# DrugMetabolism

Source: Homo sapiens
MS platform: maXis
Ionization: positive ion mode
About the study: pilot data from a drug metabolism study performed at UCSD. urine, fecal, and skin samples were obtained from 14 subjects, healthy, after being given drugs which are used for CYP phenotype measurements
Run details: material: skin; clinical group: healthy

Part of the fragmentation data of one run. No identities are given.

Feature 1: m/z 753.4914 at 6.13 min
[
753.4878|100%
751.5588|4%
751.5277|4%
750.5179|1%
733.5211|1%
661.4476|1%
507.2758|1%
505.3398|1%
457.3139|1%
447.2888|2%
446.3187|1%
445.3098|4%
437.3183|1%
411.3573|1%
401.2867|2%
383.2740|2%
367.1125|4%
357.2593|1%
337.1040|3%
323.0867|2%
313.2370|1%
291.2022|1%
244.1599|1%
233.1731|1%
186.1211|1%
175.1292|1%
117.0869|2%
99.0752|1%
]

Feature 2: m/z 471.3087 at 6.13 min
[
471.3109|100%
469.3858|36%
468.3925|3%
468.3453|3%
453.4030|2%
452.3681|2%
451.4057|2%
432.3908|2%
393.1633|2%
232.1357|2%
211.1731|2%
193.2101|2%
133.0791|1%
111.1107|2%
]

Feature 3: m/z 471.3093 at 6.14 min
[
471.3094|100%
469.3860|26%
469.3117|5%
468.3819|6%
418.3752|2%
377.3562|2%
339.2313|2%
315.2373|2%
313.2248|2%
305.2135|2%
277.2058|3%
243.2174|4%
243.1365|2%
221.1233|2%
215.1106|3%
213.1573|3%
199.1547|3%
195.1207|2%
193.1594|4%
191.1832|2%
177.1056|2%
169.0207|4%
154.0844|2%
151.1483|3%
123.1126|3%
99.0734|2%
89.0530|2%
85.0988|2%
]

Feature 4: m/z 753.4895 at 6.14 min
[
753.4883|100%
751.5649|8%
750.5894|1%
749.5464|1%
733.5089|1%
621.4237|1%
507.2678|1%
490.3518|1%
489.3373|1%
463.2462|1%
445.3129|7%
427.3053|1%
411.3629|1%
401.2885|6%
367.1135|3%
357.2632|2%
338.1051|1%
337.1059|6%
323.0858|4%
291.1956|1%
279.0620|2%
233.1711|1%
195.1462|1%
186.1219|1%
157.1217|1%
137.1029|1%
133.0861|1%
81.0258|1%
]

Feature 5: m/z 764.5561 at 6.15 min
[
762.5526|19%
761.9172|15%
761.5623|28%
761.5076|13%
760.5551|12%
483.3536|15%
425.3112|14%
367.2735|13%
349.2552|15%
320.2339|16%
291.2136|27%
262.1975|31%
234.1756|13%
233.1749|70%
231.1559|15%
215.1593|11%
204.1535|64%
195.1481|19%
175.1305|100%
166.1301|22%
157.1226|22%
138.0944|12%
137.1041|34%
117.0869|76%
115.0709|36%
108.0818|37%
99.0763|41%
87.0390|37%
]

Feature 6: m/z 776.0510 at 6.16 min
[
773.5800|82%
772.5798|30%
772.5073|34%
737.5026|30%
679.4589|47%
622.4156|25%
621.4182|58%
563.3792|36%
505.3329|57%
447.2933|32%
389.2550|64%
360.7501|36%
331.2242|47%
302.7081|41%
302.2039|31%
291.2174|38%
273.1865|66%
244.1661|74%
233.1720|35%
215.1447|91%
214.1356|25%
186.1227|96%
175.1321|76%
157.1030|35%
118.0911|24%
117.0868|100%
115.0757|38%
81.0251|35%
]

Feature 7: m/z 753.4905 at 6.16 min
[
753.4885|100%
751.6528|1%
751.5648|10%
750.5098|2%
749.5330|1%
665.4378|1%
633.3924|1%
507.2715|1%
505.3576|1%
489.3399|1%
446.3210|1%
445.3152|5%
441.3099|1%
401.2904|4%
367.1171|4%
357.2608|2%
338.1073|2%
337.1032|4%
329.3093|1%
323.0883|3%
299.0623|1%
279.0582|1%
237.1878|1%
233.1764|1%
157.1037|1%
133.0836|1%
117.0861|2%
89.0550|1%
]

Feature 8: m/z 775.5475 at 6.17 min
[
773.5745|43%
773.5275|25%
771.5656|33%
737.4975|43%
621.4210|29%
619.4093|30%
563.3775|63%
505.3342|45%
503.3054|24%
447.2934|53%
445.2753|25%
389.2548|49%
331.2123|22%
302.2100|69%
273.1848|66%
244.1665|81%
233.1727|49%
215.1428|100%
214.1363|22%
186.1227|100%
177.1141|21%
175.1311|66%
157.1010|56%
117.0882|89%
115.0712|43%
101.0932|33%
99.0772|25%
81.0255|33%
]

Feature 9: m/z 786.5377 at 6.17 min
[
786.5371|100%
784.5958|18%
784.0553|3%
783.9556|3%
783.8761|2%
783.5945|29%
783.4411|2%
782.5779|6%
776.0591|1%
751.6088|1%
737.5019|1%
731.5095|2%
679.4531|1%
606.5416|2%
588.5292|2%
505.3396|2%
411.3593|2%
365.1362|6%
337.1036|1%
244.1673|2%
186.1217|1%
184.0747|2%
175.1362|2%
137.1622|1%
117.0889|3%
115.0748|1%
99.0759|2%
81.0286|2%
]

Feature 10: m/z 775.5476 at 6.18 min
[
773.5720|30%
737.5024|41%
679.4529|38%
622.4178|26%
621.4185|53%
563.3792|44%
505.3327|72%
503.3199|25%
448.2966|22%
447.2925|64%
389.2491|51%
331.2238|23%
302.2088|40%
291.2180|24%
273.1880|78%
244.1663|62%
233.1747|48%
215.1451|95%
206.1367|19%
186.1213|100%
185.1124|25%
175.1316|73%
157.1002|36%
117.0868|88%
115.0707|34%
101.0914|22%
99.0760|33%
81.0263|22%
]

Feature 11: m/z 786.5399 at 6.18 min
[
786.5387|100%
785.0176|1%
784.5928|11%
784.2023|1%
784.0603|4%
783.8667|1%
783.5917|15%
783.0388|1%
782.5821|2%
751.5896|1%
750.5922|2%
731.5207|1%
622.4252|1%
604.5260|2%
589.5399|2%
588.5309|2%
505.3408|1%
365.1315|3%
331.2249|2%
291.2228|1%
261.2244|1%
244.1684|2%
243.2108|1%
215.1421|2%
186.1210|3%
157.1035|1%
117.0860|1%
99.0760|1%
]

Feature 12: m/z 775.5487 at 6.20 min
[
775.5403|36%
737.4999|45%
679.4562|38%
621.4193|46%
563.3752|43%
505.3351|61%
503.3193|23%
447.2924|69%
445.2767|26%
389.2502|45%
360.2507|27%
331.2255|23%
302.2086|40%
273.1875|56%
244.1660|91%
233.1724|44%
215.1438|100%
214.1352|22%
186.1237|92%
185.1145|19%
175.1318|72%
157.1186|20%
157.1010|24%
117.0869|80%
115.0718|34%
101.0911|23%
99.0762|36%
81.0267|20%
]

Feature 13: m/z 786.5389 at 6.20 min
[
786.5383|100%
784.5883|7%
784.0646|3%
783.5935|9%
783.4693|1%
782.6275|1%
782.5699|1%
775.5407|1%
766.5775|1%
750.5919|1%
738.5143|1%
679.4662|1%
621.4152|1%
604.5314|2%
588.5392|2%
571.5247|1%
570.5266|1%
563.3755|1%
389.2584|1%
365.1322|2%
261.2170|1%
260.2386|1%
244.1653|1%
215.1404|1%
186.1210|2%
157.0988|1%
117.0864|1%
99.0772|1%
]

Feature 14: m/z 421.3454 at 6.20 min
[
421.3500|59%
419.3364|11%
403.3352|12%
293.1705|8%
293.1185|5%
243.1671|6%
237.0520|8%
231.2093|5%
231.1760|5%
219.1674|5%
218.1608|12%
217.1924|9%
217.1574|50%
198.9933|5%
191.1749|8%
185.1343|4%
180.9889|24%
175.1463|5%
173.1240|5%
167.0315|5%
149.0208|100%
147.1123|11%
143.0065|7%
139.1111|7%
133.0863|8%
127.1446|29%
121.0979|4%
85.0963|16%
]

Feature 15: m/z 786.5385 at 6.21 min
[
786.5392|100%
784.5673|6%
784.0632|5%
783.8734|1%
783.5974|8%
783.0522|1%
782.6011|1%
776.5513|1%
767.5953|1%
766.5923|1%
731.4985|1%
679.4545|1%
621.4150|1%
604.5316|2%
588.5418|1%
505.3338|1%
365.1339|1%
331.7305|1%
331.2224|1%
302.2052|1%
273.1856|1%
244.1648|1%
233.1725|1%
215.1467|1%
175.1306|1%
157.1158|1%
117.0865|1%
87.0409|1%
]

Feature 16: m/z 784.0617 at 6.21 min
[
784.0606|100%
781.5691|88%
780.6460|21%
780.5655|61%
766.5837|18%
679.4581|19%
621.4185|43%
605.5345|25%
604.5291|28%
570.5349|20%
563.3787|28%
505.3328|36%
447.2957|37%
418.2907|22%
389.2527|24%
365.1384|57%
291.2149|23%
289.1749|18%
273.1873|23%
244.1668|37%
233.1736|22%
186.1239|46%
185.1163|40%
175.1315|60%
133.0821|18%
117.0865|36%
101.0919|19%
81.0246|20%
]

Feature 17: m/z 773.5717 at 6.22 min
[
772.0180|28%
771.5165|40%
737.5002|43%
679.4604|43%
622.4235|24%
621.4155|59%
563.3774|72%
505.3361|56%
503.3186|26%
447.2945|75%
445.2774|27%
389.2519|49%
331.2239|28%
313.1978|26%
302.7086|32%
302.2075|65%
273.1866|82%
244.1647|76%
233.1738|52%
215.1437|88%
186.1222|100%
185.1146|40%
175.1317|63%
157.1009|49%
117.0870|83%
115.0717|32%
101.0919|45%
99.0766|38%
]

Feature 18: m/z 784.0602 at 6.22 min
[
784.0590|100%
782.5129|19%
781.5696|60%
780.5670|73%
766.5737|23%
737.4960|45%
679.4512|22%
621.4147|27%
605.5385|25%
604.5359|29%
563.4113|19%
561.3718|18%
505.3484|39%
487.3647|27%
447.2960|27%
389.2641|22%
365.1402|38%
360.7526|26%
325.2677|18%
244.1607|25%
233.1734|29%
215.1429|25%
186.1190|33%
185.1131|22%
175.1326|22%
156.0927|17%
147.0979|17%
117.0857|43%
]

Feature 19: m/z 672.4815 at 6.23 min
[
670.5208|26%
669.5164|100%
669.4464|17%
652.5933|17%
621.4196|15%
563.3723|18%
505.3395|27%
389.2498|24%
292.2264|14%
291.2059|15%
279.2299|15%
273.1860|29%
249.1696|19%
233.1796|24%
177.1355|15%
177.1097|17%
176.7890|17%
175.1318|27%
166.1244|49%
157.1223|14%
137.1055|73%
133.0853|16%
117.0864|58%
115.0704|34%
108.0811|54%
101.0934|14%
99.0741|24%
87.0394|27%
]

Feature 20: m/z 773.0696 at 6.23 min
[
771.5146|46%
737.5012|39%
679.4587|34%
622.4266|19%
621.4203|42%
563.3779|37%
561.3602|17%
505.3354|65%
503.3199|17%
447.2950|57%
445.2804|20%
389.2551|37%
331.2276|29%
302.2072|56%
273.1860|77%
244.1647|88%
233.1747|32%
215.1440|71%
186.1220|100%
185.1136|27%
175.1306|62%
157.1186|30%
157.1012|44%
117.0871|60%
115.0717|30%
101.0917|24%
99.0761|27%
81.0256|17%
]

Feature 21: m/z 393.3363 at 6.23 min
[
393.3421|100%
391.2879|12%
347.1798|10%
339.2945|11%
309.2421|22%
301.2890|15%
281.2125|16%
275.2907|11%
267.1806|11%
255.2050|11%
253.1798|24%
249.1509|11%
241.1908|19%
201.1658|17%
199.0785|10%
193.1951|11%
183.1030|13%
159.1153|12%
153.1105|10%
151.1441|14%
147.1153|15%
145.0998|16%
133.0984|46%
98.9772|11%
97.0959|19%
87.0387|10%
83.0803|13%
81.0618|13%
]

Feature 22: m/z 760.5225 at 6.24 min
[
757.5693|9%
483.3533|10%
425.3110|15%
407.2985|7%
367.2674|15%
349.2591|14%
320.2381|15%
291.2157|41%
262.1957|27%
234.1776|7%
233.1745|99%
229.1371|7%
224.1710|15%
215.1431|7%
204.1532|53%
200.1196|11%
195.1451|8%
175.1304|100%
166.1259|39%
159.1357|13%
157.1197|21%
137.1033|51%
117.0869|77%
115.0714|29%
108.0820|53%
101.0915|19%
99.0763|29%
87.0383|25%
]

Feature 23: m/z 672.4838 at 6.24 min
[
669.5026|100%
657.4680|24%
634.5853|27%
619.4041|25%
563.3810|35%
506.3470|32%
456.3237|32%
448.2910|23%
447.2942|29%
411.3584|41%
389.2531|37%
323.2594|24%
295.2264|26%
291.2122|27%
255.2257|23%
233.1720|55%
215.1460|55%
195.1508|39%
185.1118|24%
175.1332|99%
166.1259|92%
157.1189|39%
137.1049|49%
117.0871|100%
115.0721|45%
108.0801|77%
99.0753|35%
87.0388|34%
]

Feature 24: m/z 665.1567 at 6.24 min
[
663.5178|88%
663.4679|69%
663.3568|9%
662.9542|10%
662.4730|14%
662.3488|17%
661.3571|10%
437.2365|10%
419.2260|9%
402.2880|10%
401.2830|27%
393.2089|10%
357.2623|43%
357.1940|9%
323.0800|11%
313.2275|14%
291.2166|23%
234.1770|10%
233.1793|24%
195.1424|12%
175.1317|100%
173.1147|11%
166.1275|22%
137.1054|27%
117.0859|85%
115.0747|14%
108.0822|40%
99.0728|20%
]

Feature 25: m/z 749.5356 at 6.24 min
[
747.4973|38%
746.5219|40%
745.8496|33%
745.5078|26%
732.5140|71%
731.5037|93%
688.4836|21%
687.4890|23%
489.3430|30%
445.3197|26%
425.3075|24%
401.2886|41%
367.1115|29%
357.2668|26%
349.2578|21%
323.0833|23%
309.2353|21%
291.2181|39%
233.1745|80%
195.1461|22%
175.1313|100%
166.1242|45%
137.1048|35%
117.0896|68%
115.0699|40%
108.0815|28%
99.0760|25%
87.0396|36%
]

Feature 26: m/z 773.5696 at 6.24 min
[
772.0173|67%
771.5121|78%
737.5027|35%
679.4625|40%
621.4185|39%
563.3742|54%
561.3623|21%
505.3360|52%
447.2929|58%
389.2513|56%
331.2197|24%
302.7106|27%
302.2087|48%
273.1864|79%
272.1777|21%
244.1643|90%
233.1743|56%
215.1445|90%
214.1363|20%
186.1218|100%
185.1153|30%
175.1308|68%
157.1190|28%
157.1009|49%
117.0874|62%
115.0717|39%
101.0901|28%
99.0756|40%
]

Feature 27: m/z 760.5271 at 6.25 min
[
758.5856|11%
757.5648|17%
483.3531|14%
425.3094|14%
367.2708|11%
349.2590|12%
320.2398|12%
309.2287|11%
291.2167|44%
262.1956|35%
258.1622|14%
233.1736|87%
229.1380|14%
204.1534|46%
200.1202|26%
195.1469|26%
175.1307|100%
173.1157|11%
166.1248|51%
159.1342|14%
157.1205|40%
137.1039|58%
117.0870|86%
115.0713|29%
108.0825|45%
101.0916|19%
99.0758|23%
87.0389|42%
]

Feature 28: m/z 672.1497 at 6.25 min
[
670.5410|32%
670.5008|29%
669.5012|50%
668.5118|22%
621.4168|18%
563.3769|19%
505.3266|19%
425.3793|37%
411.3574|23%
389.2510|27%
349.2558|17%
253.1920|21%
244.1630|31%
233.1768|45%
215.1456|38%
197.1179|18%
195.1475|20%
186.1208|27%
177.1167|21%
175.1317|100%
166.1258|62%
137.1061|45%
117.0881|91%
115.0705|49%
108.0810|52%
99.0763|40%
89.0562|16%
87.0362|27%
]

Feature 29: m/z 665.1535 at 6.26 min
[
663.5894|14%
663.5136|100%
663.4699|79%
663.3660|11%
662.5154|11%
662.4771|13%
662.3646|14%
661.5041|11%
541.3979|10%
402.2981|10%
401.2909|38%
357.2615|50%
323.0847|29%
313.2396|11%
295.2247|11%
291.2108|11%
279.0585|10%
233.1741|42%
195.1475|11%
175.1309|65%
166.1263|22%
137.1030|34%
118.0898|10%
117.0877|95%
115.0723|36%
108.0823|48%
99.0758|18%
87.0390|27%
]

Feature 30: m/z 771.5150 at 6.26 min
[
771.5146|89%
769.5781|22%
769.5338|13%
768.5617|14%
768.5120|16%
737.5024|29%
679.4601|29%
621.4171|20%
563.3725|25%
505.3375|25%
447.2907|38%
389.2530|33%
331.2213|23%
302.2056|29%
291.2194|16%
273.1868|52%
244.1653|57%
233.1731|38%
215.1442|48%
186.1233|100%
175.1309|31%
157.1031|39%
117.0873|61%
115.0715|14%
101.0916|19%
99.0771|29%
87.0374|13%
81.0259|16%
]

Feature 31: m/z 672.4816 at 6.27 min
[
670.5305|40%
669.5177|84%
505.3315|46%
447.2970|42%
426.3806|48%
425.3788|89%
411.3645|33%
389.2533|47%
302.2160|31%
291.2249|40%
253.8450|36%
253.1870|27%
244.1655|29%
235.1586|29%
233.1736|95%
224.1661|33%
215.1509|83%
195.1432|32%
186.1218|48%
175.1301|74%
166.1261|100%
157.1133|31%
137.1029|75%
117.0867|99%
115.0724|45%
108.0816|94%
101.0920|28%
81.0249|29%
]

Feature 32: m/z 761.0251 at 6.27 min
[
757.5693|18%
757.5242|11%
483.3526|10%
425.3166|10%
349.2598|20%
325.2722|11%
291.7166|17%
291.2127|32%
262.1950|23%
258.1640|19%
233.1741|100%
229.1436|22%
204.1491|34%
203.1209|10%
200.1206|12%
195.1452|17%
175.1311|66%
166.1255|36%
157.1197|19%
137.1049|52%
118.0926|20%
117.0872|60%
115.0713|28%
108.0817|58%
101.0915|23%
99.0761|18%
87.0386|28%
81.0247|11%
]

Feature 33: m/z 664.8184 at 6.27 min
[
662.3435|11%
661.3651|26%
581.4510|13%
437.2244|10%
411.3675|12%
401.2906|22%
357.2616|48%
339.2455|12%
325.2007|12%
323.0869|22%
291.2150|22%
279.0558|10%
251.1840|11%
234.1793|16%
233.1756|55%
204.1585|17%
185.1509|26%
175.1317|90%
166.1225|24%
157.1190|26%
137.1031|43%
117.0865|100%
115.0699|35%
108.0824|86%
101.0912|19%
99.0757|29%
89.0553|17%
87.0379|22%
]

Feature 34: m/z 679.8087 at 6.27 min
[
677.4892|23%
677.1231|13%
604.4543|16%
603.4406|100%
537.4372|12%
496.3336|11%
495.3260|11%
409.7647|14%
409.2723|18%
389.2536|15%
380.2454|16%
366.1399|36%
365.1330|78%
355.0696|13%
351.2257|15%
337.1054|53%
306.2039|11%
261.1059|14%
248.1621|11%
247.8293|21%
244.1682|27%
186.1192|13%
175.1315|12%
157.1191|18%
117.0889|23%
108.0812|12%
99.0761|17%
89.0553|15%
]

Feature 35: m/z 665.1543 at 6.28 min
[
663.5163|100%
663.4619|61%
662.4963|11%
495.2705|9%
437.2265|12%
401.2896|28%
367.2686|9%
365.1372|11%
358.2628|9%
357.2632|25%
349.2622|11%
313.2393|12%
309.2254|9%
291.2144|15%
279.0621|8%
234.1728|8%
233.1747|28%
204.1491|10%
185.1468|8%
175.1313|68%
166.1228|10%
157.1214|11%
137.1031|20%
118.0933|11%
117.0884|37%
108.0826|43%
99.0769|11%
87.0386|11%
]

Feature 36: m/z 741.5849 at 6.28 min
[
741.5824|100%
739.5670|70%
739.4836|7%
738.5601|8%
738.5071|4%
737.5098|5%
612.4180|4%
583.8958|5%
554.8777|5%
505.3379|4%
497.8290|4%
497.3413|4%
496.3253|4%
467.3084|6%
447.2967|6%
438.7864|5%
438.2852|6%
409.7650|4%
409.2637|5%
299.0631|5%
233.1764|4%
215.1413|5%
186.1212|5%
175.1308|7%
117.0900|8%
101.0926|5%
87.0380|4%
81.0253|4%
]

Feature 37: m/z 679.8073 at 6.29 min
[
677.5007|27%
677.4492|19%
676.4787|14%
604.4447|27%
603.4445|75%
563.3790|11%
554.3760|11%
496.8387|17%
496.3356|11%
487.3268|16%
467.8073|13%
438.7990|16%
438.2730|11%
409.7609|13%
409.2679|18%
380.2480|19%
367.1424|14%
366.1383|25%
365.1376|100%
337.1085|50%
233.1741|11%
228.8215|14%
206.1385|14%
186.1220|15%
175.1301|11%
118.0901|11%
99.0754|15%
85.0960|11%
]

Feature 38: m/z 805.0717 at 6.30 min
[
803.5593|66%
802.6034|42%
801.5948|46%
801.5372|32%
801.0353|32%
796.5422|37%
795.5440|35%
737.4964|32%
679.4556|53%
640.5536|32%
622.5324|34%
563.3831|41%
505.3423|40%
447.2921|73%
389.2563|58%
331.2245|47%
302.2089|51%
273.1896|71%
244.1643|90%
235.1573|34%
233.1747|76%
215.1402|35%
186.1209|95%
175.1317|65%
157.1221|64%
117.0888|100%
115.0718|52%
87.0414|40%
]

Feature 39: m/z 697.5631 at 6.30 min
[
697.5609|86%
695.8929|4%
695.8506|5%
695.5430|100%
695.3834|7%
694.5374|12%
693.5177|7%
545.4144|4%
264.1745|4%
117.0910|5%
]

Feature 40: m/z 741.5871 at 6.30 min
[
741.5843|100%
739.5723|48%
738.5891|6%
738.5538|6%
738.5027|3%
554.3682|3%
553.8654|4%
525.8552|3%
525.3484|3%
496.8301|5%
496.3307|6%
438.7881|3%
415.0487|3%
409.7668|3%
400.7614|4%
390.2525|3%
381.2473|3%
380.2459|3%
342.7218|3%
281.0492|3%
273.1799|4%
248.1631|3%
233.1753|4%
175.1282|4%
157.1167|3%
147.0961|3%
117.0884|6%
108.0805|4%
]

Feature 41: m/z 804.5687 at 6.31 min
[
802.5901|28%
801.5316|26%
800.5237|22%
737.5081|37%
679.4614|25%
621.4179|40%
563.3780|50%
505.3286|37%
447.3090|29%
389.2521|45%
331.2219|33%
302.2058|90%
291.2151|34%
273.1840|100%
272.1805|23%
244.1647|86%
233.1721|47%
215.1427|57%
214.1369|25%
186.1218|64%
175.1303|93%
157.1209|43%
157.1050|24%
117.0874|67%
115.0708|38%
101.0929|37%
99.0733|24%
81.0247|37%
]

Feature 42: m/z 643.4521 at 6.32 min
[
643.4562|100%
641.9316|3%
641.4952|20%
640.4944|9%
623.5034|3%
560.4390|4%
503.3040|10%
415.2490|8%
397.3479|8%
395.3782|3%
371.2105|3%
337.1044|3%
324.2688|3%
309.2829|7%
291.2302|5%
279.0964|3%
275.0843|3%
273.2555|3%
229.2121|6%
218.1016|3%
217.1585|4%
185.1933|3%
177.1093|5%
133.0849|8%
117.0908|4%
99.1111|3%
89.0544|6%
85.0968|6%
]

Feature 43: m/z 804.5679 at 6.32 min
[
795.5447|27%
737.4973|23%
679.4566|32%
621.4223|31%
563.3759|47%
505.3344|42%
447.2902|58%
389.2518|47%
331.2255|40%
302.7082|26%
302.2074|77%
291.2188|20%
273.1862|59%
244.1643|72%
243.1599|32%
233.1738|63%
215.1438|79%
214.1341|21%
186.1217|94%
185.1143|47%
175.1293|75%
157.1185|34%
117.0874|100%
115.0721|52%
101.0913|37%
99.0772|35%
87.0383|23%
81.0262|27%
]

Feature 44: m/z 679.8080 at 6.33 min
[
677.4781|21%
676.5154|13%
676.4485|13%
621.4110|13%
603.4411|33%
496.8284|21%
496.3258|16%
467.3049|12%
447.2972|22%
438.2998|15%
438.2808|14%
437.2913|12%
409.2747|14%
389.2455|16%
380.2509|15%
366.1399|26%
365.1372|100%
337.1033|41%
302.2073|12%
267.1779|22%
247.8266|13%
244.1647|12%
233.1736|15%
215.1462|17%
157.1180|12%
117.0894|13%
101.0913|20%
99.0772|14%
]

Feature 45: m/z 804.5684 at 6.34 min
[
737.4984|30%
679.4633|36%
621.4185|40%
563.3738|40%
505.3334|42%
447.2956|42%
389.2596|35%
331.2277|35%
302.7084|25%
302.2081|59%
273.1861|100%
272.1785|23%
244.1652|95%
243.1597|26%
233.1727|46%
215.1439|86%
214.1376|32%
206.1385|29%
186.1218|94%
185.1149|29%
175.1317|73%
157.1196|37%
157.1009|28%
117.0869|95%
115.0714|46%
101.0921|32%
99.0764|41%
81.0266|26%
]

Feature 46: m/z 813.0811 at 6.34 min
[
813.0803|69%
811.5303|100%
810.5837|31%
810.5275|28%
809.6112|58%
738.5089|17%
737.5000|26%
736.5295|15%
735.5215|34%
679.4609|31%
653.5809|22%
634.5734|19%
621.4158|17%
563.3825|19%
554.3727|13%
447.2961|43%
313.2005|19%
302.2056|16%
273.1842|30%
244.1656|38%
233.1748|33%
215.1451|19%
214.1352|15%
186.1236|30%
175.1294|20%
157.1031|34%
117.0867|17%
115.0711|20%
]

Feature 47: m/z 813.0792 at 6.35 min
[
813.0803|100%
811.5372|100%
810.6109|27%
809.5990|55%
804.5617|28%
795.5408|52%
737.4969|39%
735.5200|25%
679.4572|37%
653.5940|31%
652.5906|32%
621.4230|27%
563.3787|46%
505.3354|41%
447.2939|34%
409.2621|28%
389.2573|38%
360.2539|23%
331.2195|25%
273.1862|29%
264.1823|19%
244.1659|22%
233.1745|25%
215.1393|23%
199.1694|20%
186.1225|54%
175.1333|21%
117.0865|57%
]

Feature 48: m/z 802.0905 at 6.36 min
[
800.5402|37%
799.5212|29%
798.5185|92%
795.5435|32%
737.4987|33%
680.4639|25%
679.4601|38%
621.4210|43%
563.3770|47%
505.3344|55%
447.2930|57%
389.2542|39%
331.2267|38%
302.7104|26%
302.2080|62%
291.2193|22%
273.1863|99%
244.1657|87%
233.1747|60%
215.1444|100%
186.1225|77%
175.1318|73%
157.1182|32%
157.1000|42%
117.0879|93%
115.0708|37%
101.0916|30%
99.0752|42%
]

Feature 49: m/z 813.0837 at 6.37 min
[
813.0813|100%
811.5199|48%
809.6060|20%
805.5646|12%
805.0663|16%
804.5668|13%
737.5082|12%
735.5208|20%
679.4573|16%
653.5956|14%
652.5906|44%
634.5801|13%
621.4200|24%
563.3797|16%
505.3359|23%
448.3044|13%
447.2975|29%
390.2515|13%
389.2552|18%
331.2290|21%
291.2180|13%
244.1641|23%
233.1740|11%
215.1433|29%
186.1231|20%
175.1297|24%
117.0875|20%
99.0755|14%
]

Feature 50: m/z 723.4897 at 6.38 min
[
723.4838|9%
685.4363|9%
665.4615|13%
664.4547|46%
663.4554|100%
608.3940|13%
607.3917|41%
552.3350|8%
551.3273|23%
495.2632|13%
383.1419|5%
233.1735|8%
175.1300|10%
137.1048|5%
117.0884|15%
115.0719|4%
108.0813|10%
99.0761|5%
]

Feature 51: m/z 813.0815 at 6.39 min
[
813.0834|100%
811.5320|82%
810.6181|29%
809.6088|53%
795.5441|25%
737.5088|14%
679.4523|13%
653.5898|26%
652.5900|83%
635.5758|14%
634.5738|48%
622.4154|17%
621.4257|16%
563.3763|32%
505.3347|24%
447.3051|16%
447.2902|17%
389.2509|19%
331.2206|26%
302.2087|18%
273.1847|21%
244.1699|16%
235.1587|16%
233.1744|21%
215.1412|25%
186.1214|35%
175.1303|23%
117.0880|27%
]
